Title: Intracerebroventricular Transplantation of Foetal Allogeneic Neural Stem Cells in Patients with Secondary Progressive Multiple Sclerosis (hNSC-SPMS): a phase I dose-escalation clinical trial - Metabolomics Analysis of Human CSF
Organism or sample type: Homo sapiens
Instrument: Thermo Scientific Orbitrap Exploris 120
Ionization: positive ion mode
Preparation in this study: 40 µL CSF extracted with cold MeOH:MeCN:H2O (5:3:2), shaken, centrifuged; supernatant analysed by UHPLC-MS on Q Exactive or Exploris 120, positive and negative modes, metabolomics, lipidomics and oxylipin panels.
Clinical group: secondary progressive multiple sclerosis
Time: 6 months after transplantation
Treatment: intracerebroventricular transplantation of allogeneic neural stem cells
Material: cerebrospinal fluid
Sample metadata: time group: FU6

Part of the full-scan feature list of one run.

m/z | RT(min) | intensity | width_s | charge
166.0862 | 0.71 | 3.8e6 | 1 | 1
74.0964 | 0.72 | 1.7e6 | 3 | -
425.2146 | 0.72 | 1.0e6 | 2 | 1
98.5122 | 0.82 | 2.7e6 | 6 | -
172.9770 | 0.87 | 2.1e6 | 6 | 1
99.5124 | 0.89 | 1.5e6 | 6 | -
169.0356 | 0.90 | 1.5e6 | 1 | -
150.0584 | 0.91 | 1.4e6 | 1 | 1
137.0459 | 0.91 | 1.2e6 | 1 | -
215.0161 | 0.91 | 2.6e7 | 1 | 1
210.0609 | 0.91 | 1.8e6 | 1 | -
331.2844 | 0.91 | 1.8e6 | 67 | 1
437.9729 | 0.91 | 1.7e6 | 1 | 1
287.9801 | 0.91 | 1.4e6 | 1 | 1
242.9825 | 0.91 | 1.3e6 | 2 | 1
335.9775 | 0.91 | 1.1e6 | 1 | 1
129.0184 | 0.91 | 9.9e5 | 1 | -
153.0407 | 0.91 | 7.9e5 | 1 | 1
313.2738 | 0.91 | 7.8e5 | 68 | 1
130.0500 | 0.92 | 3.5e6 | 1 | 1
371.1013 | 0.92 | 1.8e6 | 67 | 1
404.2361 | 0.92 | 9.8e5 | 68 | -
145.0496 | 0.92 | 9.2e5 | 67 | -
182.0811 | 0.92 | 6.6e6 | 1 | 1
74.0965 | 0.92 | 2.0e6 | 54 | -
165.0546 | 0.92 | 1.2e6 | 1 | 1
172.9770 | 0.96 | 2.1e6 | 8 | 1
463.1308 | 0.99 | 7.8e5 | 62 | -
132.1020 | 1.00 | 4.6e6 | 7 | 1
100.5101 | 1.02 | 7.6e5 | 61 | -
99.5124 | 1.05 | 1.9e6 | 56 | -
90.5260 | 1.12 | 8.8e5 | 55 | -
232.9801 | 1.13 | 9.9e5 | 7 | 1
158.9613 | 1.34 | 2.8e6 | 47 | 1
166.0862 | 1.45 | 3.9e6 | 14 | 1
186.9562 | 1.72 | 1.1e6 | 45 | -
384.1151 | 1.74 | 2.8e6 | 1 | 1
185.1284 | 1.78 | 1.4e6 | 1 | 1
207.1104 | 1.78 | 1.2e6 | 1 | 1
261.1309 | 1.78 | 8.3e5 | 1 | -
205.0971 | 1.78 | 1.1e7 | 1 | 1
188.0705 | 1.78 | 8.4e6 | 1 | 1
95.0606 | 1.79 | 2.4e6 | 2 | 1
305.1571 | 1.79 | 8.8e5 | 1 | -
247.1441 | 1.80 | 2.3e6 | 1 | 1
269.1261 | 1.80 | 9.5e5 | 1 | -
130.1592 | 1.81 | 1.1e6 | 2 | 1
241.2036 | 1.83 | 2.2e6 | 1 | 2
202.0475 | 1.84 | 1.6e6 | 1 | -
163.0390 | 1.84 | 8.5e5 | 1 | -
180.1019 | 1.85 | 1.2e6 | 1 | -
403.2327 | 1.87 | 4.3e6 | 17 | -
112.0181 | 1.87 | 9.0e5 | 19 | -
98.5122 | 1.88 | 5.7e6 | 70 | -
171.0992 | 1.88 | 3.2e6 | 1 | 1
113.9639 | 1.89 | 1.2e6 | 13 | 1
89.5069 | 1.91 | 3.5e6 | 22 | -
143.1067 | 1.91 | 1.4e6 | 1 | -
246.2428 | 1.92 | 7.6e5 | 1 | -
182.9851 | 1.94 | 3.0e6 | 1 | 1
111.0204 | 1.94 | 2.2e6 | 18 | -
141.9587 | 1.94 | 1.3e6 | 1 | -
90.9768 | 1.94 | 7.9e5 | 1 | -
167.0554 | 1.94 | 7.2e6 | 1 | 1
149.0449 | 1.94 | 5.7e6 | 1 | 1
190.0714 | 1.94 | 3.7e6 | 1 | 1
185.1148 | 1.96 | 5.6e6 | 2 | 1
154.9902 | 1.96 | 1.4e6 | 17 | -
163.1329 | 1.96 | 1.0e6 | 2 | 1
229.1410 | 1.97 | 8.4e5 | 1 | -
110.0202 | 1.97 | 7.7e6 | 16 | -
114.0735 | 1.98 | 1.3e7 | 1 | 1
144.9822 | 1.98 | 7.8e6 | 17 | 1
274.2741 | 1.98 | 4.3e6 | 1 | 1
226.1802 | 2.01 | 7.2e6 | 1 | 1
244.1907 | 2.01 | 6.3e6 | 1 | 1
266.1727 | 2.01 | 4.6e6 | 1 | 1
405.2847 | 2.01 | 8.8e5 | 2 | 1
427.2667 | 2.01 | 6.6e6 | 2 | 1
300.2897 | 2.01 | 3.0e6 | 1 | 1
387.2742 | 2.01 | 1.0e6 | 2 | 1
425.2148 | 2.03 | 1.6e6 | 22 | -
230.2479 | 2.04 | 1.3e6 | 1 | 1
343.2955 | 2.05 | 4.9e6 | 1 | 1
213.1097 | 2.05 | 1.4e6 | 2 | 1
365.2775 | 2.06 | 2.3e6 | 1 | 1
227.1642 | 2.06 | 1.1e6 | 1 | -
236.1621 | 2.06 | 9.0e5 | 1 | 1
295.2268 | 2.06 | 2.2e6 | 1 | 1
776.2329 | 2.06 | 1.0e6 | 9 | 1
353.2299 | 2.07 | 4.8e6 | 1 | 1
331.2480 | 2.07 | 4.2e6 | 1 | 1
299.1101 | 2.07 | 2.4e6 | 1 | 1
313.2374 | 2.07 | 9.4e5 | 1 | 1
427.2667 | 2.07 | 5.4e6 | 1 | 1
405.2847 | 2.07 | 1.0e6 | 1 | -
339.0542 | 2.08 | 8.2e5 | 2 | -
328.3211 | 2.11 | 8.0e5 | 2 | 1
781.1883 | 2.11 | 1.3e6 | 9 | 1
250.1778 | 2.11 | 7.7e6 | 1 | 1
